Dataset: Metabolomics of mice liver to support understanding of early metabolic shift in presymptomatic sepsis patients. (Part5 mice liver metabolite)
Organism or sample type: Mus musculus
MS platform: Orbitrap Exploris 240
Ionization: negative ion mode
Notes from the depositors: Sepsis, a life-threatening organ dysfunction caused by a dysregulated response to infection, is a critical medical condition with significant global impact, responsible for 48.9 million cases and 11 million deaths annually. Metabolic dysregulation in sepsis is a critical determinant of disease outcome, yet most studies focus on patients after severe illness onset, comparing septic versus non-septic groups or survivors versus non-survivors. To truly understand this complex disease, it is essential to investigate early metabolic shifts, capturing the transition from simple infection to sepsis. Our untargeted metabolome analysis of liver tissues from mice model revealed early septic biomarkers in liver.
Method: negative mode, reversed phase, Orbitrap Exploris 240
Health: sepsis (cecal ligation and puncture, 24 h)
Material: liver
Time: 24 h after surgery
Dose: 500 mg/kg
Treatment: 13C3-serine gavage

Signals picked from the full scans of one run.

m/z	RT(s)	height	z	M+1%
136.910	84	1.2e5	-	-
170.871	84	1.2e5	-	-
128.878	84	1.1e5	-	-
273.121	84	7.1e4	-	-
138.907	84	4.2e4	-	-
246.955	84	4.0e4	-	-
261.073	84	3.2e5	-	-
558.065	84	1.7e5	1	18
126.881	84	1.6e5	-	-
256.955	84	8.8e4	-	-
172.868	84	8.7e4	-	-
246.110	84	8.6e4	-	-
215.067	84	6.2e4	-	-
210.884	84	5.1e4	-	-
240.856	84	3.8e4	-	-
238.858	85	5.0e4	-	-
233.078	86	1.3e5	-	-
175.072	86	5.7e4	-	-
161.850	86	1.6e5	-	-
209.834	86	1.3e5	-	-
343.995	86	1.2e5	-	-
465.787	86	5.4e4	-	-
302.147	87	9.0e4	-	-
283.941	87	7.2e4	-	-
160.062	88	3.2e5	-	-
159.077	88	2.9e5	-	-
417.917	88	1.9e5	-	-
220.083	88	1.5e5	-	-
219.099	88	1.5e5	-	-
203.067	88	1.0e5	-	-
258.979	88	8.2e4	-	-
293.971	88	5.6e4	-	-
259.986	88	2.4e5	-	-
283.078	88	1.8e5	1	12
267.994	88	1.6e5	-	-
249.957	88	1.4e5	-	-
388.058	88	1.2e5	-	-
266.088	88	8.3e4	-	-
580.851	88	4.6e4	-	-
142.051	88	3.9e4	-	-
308.971	90	1.9e5	1	15
247.962	90	1.6e5	-	-
380.924	90	1.4e5	-	-
382.921	90	1.4e5	-	-
296.917	90	5.3e4	-	-
277.905	90	5.0e4	-	-
384.918	90	4.5e4	-	-
354.976	90	3.3e5	1	16
102.949	90	2.6e5	-	-
319.000	90	1.9e5	-	-
219.846	90	1.8e5	-	-
365.005	90	1.7e5	1	16
119.035	90	1.1e5	-	-
178.880	90	6.5e4	-	-
348.941	90	5.4e4	-	-
367.954	90	5.2e4	-	-
101.024	90	4.9e4	-	-
336.052	90	4.1e4	-	-
137.899	91	3.1e5	-	-
197.902	91	3.1e5	-	-
229.874	91	1.5e5	-	-
163.847	91	1.4e5	-	-
238.875	91	1.2e5	-	-
123.902	91	1.0e5	-	-
271.895	91	1.0e5	-	-
199.899	91	9.9e4	-	-
129.867	91	8.5e4	-	-
189.870	91	8.0e4	-	-
153.913	91	7.8e4	-	-
223.902	91	7.5e4	-	-
148.879	91	7.2e4	-	-
133.907	91	6.3e4	-	-
248.904	91	6.3e4	-	-
291.952	91	6.1e4	-	-
228.846	91	5.8e4	-	-
213.873	91	5.5e4	-	-
230.843	91	5.3e4	-	-
165.844	91	5.2e4	-	-
123.878	91	4.9e4	-	-
143.884	91	4.8e4	-	-
220.909	91	4.6e4	-	-
293.885	91	4.5e4	-	-
91.912	91	4.0e4	-	-
100.934	92	1.9e5	-	-
173.926	92	8.2e4	-	-
85.947	92	5.0e4	-	-
232.931	93	2.3e5	-	-
177.903	93	2.2e5	-	-
188.942	93	2.1e5	-	-
170.941	93	1.6e5	-	-
216.099	93	1.5e5	-	-
203.067	93	1.4e5	-	-
132.012	93	1.4e5	-	-
130.062	93	1.3e5	-	-
159.077	93	1.2e5	-	-
160.061	93	1.1e5	-	-
185.057	93	1.1e5	-	-
229.937	93	1.0e5	-	-
157.931	93	1.0e5	-	-
175.942	93	9.7e4	-	-
185.947	93	9.3e4	-	-
143.952	93	8.4e4	-	-
154.947	93	7.8e4	-	-
141.936	93	5.4e4	-	-
186.934	93	4.8e4	-	-
189.940	93	4.5e4	-	-
254.015	93	2.9e5	1	9
191.020	93	2.8e5	-	-
287.002	93	2.5e5	-	-
129.019	93	1.9e5	-	-
111.009	93	1.7e5	-	-
208.986	93	1.7e5	-	-
142.999	93	1.6e5	-	-
479.000	93	1.1e5	-	-
355.009	93	1.1e5	-	-
71.014	93	7.3e4	-	-
236.005	93	7.3e4	-	-
85.029	93	6.1e4	-	-
210.983	93	5.5e4	-	-
191.050	93	5.3e4	-	-
299.919	93	4.9e4	-	-
315.885	94	3.1e5	1	10
279.908	94	1.4e5	-	-
325.913	94	1.3e5	-	-
289.937	94	1.2e5	-	-
335.942	94	7.7e4	-	-
290.088	94	6.7e4	-	-
253.131	94	5.7e4	-	-
281.905	94	4.6e4	-	-
166.018	95	3.0e5	-	-
232.939	95	7.2e4	-	-
215.937	95	5.5e4	-	-
221.902	96	2.5e5	-	-
257.879	96	1.3e5	-	-
125.018	96	1.1e5	-	-
339.838	96	8.5e4	-	-
259.876	96	7.9e4	-	-
177.913	96	7.7e4	-	-
222.911	96	6.8e4	-	-
228.081	96	6.0e4	-	-
159.011	96	5.9e4	-	-
390.870	96	5.1e4	-	-
102.934	96	5.0e4	-	-
207.051	97	7.3e4	-	-
219.845	98	2.0e5	-	-
257.819	98	9.6e4	-	-
129.936	99	3.0e5	-	-
163.847	99	2.5e5	-	-
144.923	99	1.6e5	-	-
173.926	99	1.3e5	-	-
195.811	99	1.3e5	-	-
119.907	99	1.1e5	-	-
85.947	99	1.1e5	-	-
133.907	99	7.8e4	-	-
230.843	99	6.5e4	-	-
199.805	99	6.2e4	-	-
101.934	99	4.7e4	-	-
115.921	99	4.4e4	-	-
99.926	99	4.0e4	-	-
285.853	100	5.0e4	-	-
249.055	100	4.7e4	-	-
116.929	103	2.4e5	-	-
102.934	103	7.1e4	-	-
161.850	103	2.3e5	-	-
209.834	103	1.9e5	-	-
187.874	103	1.7e5	-	-
123.902	103	1.4e5	-	-
153.913	103	1.3e5	-	-
189.871	103	1.2e5	-	-
213.873	103	1.1e5	-	-
265.890	103	7.6e4	-	-
143.884	103	7.1e4	-	-
275.919	103	7.1e4	-	-
210.879	103	5.6e4	-	-
242.887	103	5.5e4	-	-
155.910	103	4.4e4	-	-
199.899	104	1.5e5	-	-
179.936	105	1.2e5	-	-
201.136	105	1.1e5	-	-
159.869	105	5.4e4	-	-
102.949	105	2.7e5	-	-
155.874	105	2.7e5	-	-
494.790	105	5.7e4	-	-
125.899	105	4.6e4	-	-
210.884	105	4.4e4	-	-
157.872	106	1.7e5	-	-
180.900	106	1.4e5	-	-
307.856	106	1.1e5	-	-
465.787	106	9.2e4	1	35
91.912	106	6.8e4	-	-
334.838	106	5.2e4	-	-
453.786	106	4.5e4	-	-
496.790	106	3.8e4	-	-
230.115	107	1.7e5	-	-
511.793	107	1.0e5	-	-
656.715	107	6.5e4	1	33
315.864	107	4.7e4	-	-
498.785	107	4.7e4	-	-
463.794	107	4.2e4	-	-
89.024	108	3.1e5	-	-
